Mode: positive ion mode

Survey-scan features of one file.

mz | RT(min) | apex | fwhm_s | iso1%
493.314 | 10.58 | 1.1e5 | 3 | 22
449.286 | 10.58 | 9.6e4 | 3 | 19
145.984 | 10.58 | 7.7e4 | 2 | -
405.262 | 10.58 | 6.9e4 | 3 | 20
106.059 | 10.58 | 3.6e4 | 2 | 7
413.263 | 10.58 | 3.2e4 | 2 | 22
359.239 | 10.58 | 2.2e4 | 3 | 16
149.931 | 10.58 | 1.3e4 | 2 | -
537.338 | 10.58 | 1.0e5 | 2 | 24
581.367 | 10.58 | 7.5e4 | 2 | 27
261.130 | 10.58 | 5.0e4 | 3 | 8
625.390 | 10.58 | 4.9e4 | 2 | 30
165.112 | 10.58 | 4.4e4 | 2 | -
158.964 | 10.58 | 3.3e4 | 3 | -
669.418 | 10.58 | 2.6e4 | 2 | -
148.087 | 10.58 | 1.6e4 | 4 | -
576.409 | 10.58 | 1.2e4 | 6 | -
713.441 | 10.58 | 1.2e4 | 2 | -
189.112 | 10.58 | 1.0e4 | 6 | -
218.148 | 10.58 | 9.9e3 | 4 | -
850.552 | 10.59 | 5.6e5 | 1 | 35
876.569 | 10.59 | 2.4e5 | 1 | 39
247.167 | 10.59 | 1.6e5 | 1 | -
226.952 | 10.59 | 4.8e4 | 2 | -
305.157 | 10.59 | 4.7e4 | 2 | -
430.913 | 10.59 | 4.1e4 | 1 | -
900.564 | 10.59 | 3.8e4 | 1 | -
362.925 | 10.59 | 2.8e4 | 2 | -
566.890 | 10.59 | 1.8e4 | 1 | -
702.861 | 10.59 | 1.6e4 | 1 | -
498.902 | 10.59 | 1.6e4 | 1 | -
634.875 | 10.59 | 1.5e4 | 1 | -
770.847 | 10.59 | 1.2e4 | 1 | -
110.071 | 10.59 | 9.8e3 | 190 | -
808.581 | 10.59 | 1.5e6 | 2 | 34
725.554 | 10.59 | 5.8e5 | 1 | 36
139.989 | 10.59 | 4.2e5 | 4 | -
832.577 | 10.59 | 2.4e5 | 2 | 38
848.538 | 10.59 | 1.8e5 | 1 | 39
834.593 | 10.59 | 9.8e4 | 2 | 31
782.851 | 10.59 | 9.1e4 | 2 | -
349.182 | 10.59 | 6.0e4 | 2 | 13
874.550 | 10.59 | 4.6e4 | 1 | -
822.526 | 10.59 | 4.6e4 | 2 | 42
723.490 | 10.59 | 3.1e4 | 2 | -
808.867 | 10.59 | 3.0e4 | 1 | -
816.580 | 10.59 | 2.6e4 | 2 | 54
432.168 | 10.59 | 2.5e4 | 1 | -
826.561 | 10.59 | 2.4e4 | 1 | -
393.208 | 10.59 | 2.2e4 | 1 | -
741.536 | 10.59 | 2.1e4 | 1 | -
437.236 | 10.59 | 2.1e4 | 1 | -
666.478 | 10.59 | 1.5e4 | 2 | -
860.598 | 10.59 | 1.1e4 | 1 | -
782.565 | 10.60 | 3.3e6 | 2 | 32
780.551 | 10.60 | 1.4e6 | 2 | 36
810.596 | 10.60 | 9.4e5 | 2 | 29
806.565 | 10.60 | 4.5e5 | 2 | 33
754.537 | 10.60 | 2.1e5 | 2 | 36
768.579 | 10.60 | 1.6e5 | 2 | 22
794.593 | 10.60 | 1.3e5 | 2 | -
756.545 | 10.60 | 1.1e5 | 2 | 30
804.554 | 10.60 | 9.6e4 | 2 | 38
766.571 | 10.60 | 9.1e4 | 2 | -
836.605 | 10.60 | 3.7e4 | 3 | -
728.560 | 10.60 | 3.0e4 | 3 | -
830.560 | 10.60 | 2.8e4 | 2 | -
721.474 | 10.60 | 1.7e4 | 3 | -
858.587 | 10.60 | 1.6e4 | 3 | -
458.854 | 10.60 | 1.6e4 | 1 | -
544.336 | 10.60 | 1.0e4 | 2 | -
894.541 | 10.60 | 1.0e4 | 2 | -
526.286 | 10.60 | 9.0e3 | 2 | -
760.584 | 10.60 | 5.0e6 | 2 | 36
758.567 | 10.60 | 2.7e6 | 2 | 35
786.600 | 10.60 | 2.6e6 | 2 | 33
784.580 | 10.60 | 1.1e6 | 2 | 32
703.572 | 10.60 | 1.0e6 | 2 | 36
732.550 | 10.60 | 4.1e5 | 2 | 36
214.918 | 10.60 | 3.5e5 | 2 | -
746.594 | 10.60 | 2.9e5 | 2 | 33
734.566 | 10.60 | 1.7e5 | 2 | 22
760.863 | 10.60 | 1.7e5 | 2 | 11
744.582 | 10.60 | 1.6e5 | 2 | 42
772.614 | 10.60 | 1.5e5 | 2 | 38
792.566 | 10.60 | 8.0e4 | 2 | 54
758.849 | 10.60 | 7.1e4 | 1 | -
750.535 | 10.60 | 6.4e4 | 2 | 71
778.552 | 10.60 | 6.3e4 | 2 | 50
844.534 | 10.60 | 5.9e4 | 2 | 37
464.752 | 10.60 | 5.4e4 | 2 | 16
786.882 | 10.60 | 5.2e4 | 2 | -
344.876 | 10.60 | 5.1e4 | 1 | -
751.049 | 10.60 | 4.7e4 | 1 | 40
791.559 | 10.60 | 4.6e4 | 1 | -
764.547 | 10.60 | 3.9e4 | 2 | 49
198.941 | 10.60 | 3.8e4 | 2 | -
742.562 | 10.60 | 3.7e4 | 1 | -
232.927 | 10.60 | 3.6e4 | 2 | -
720.582 | 10.60 | 3.5e4 | 2 | 57
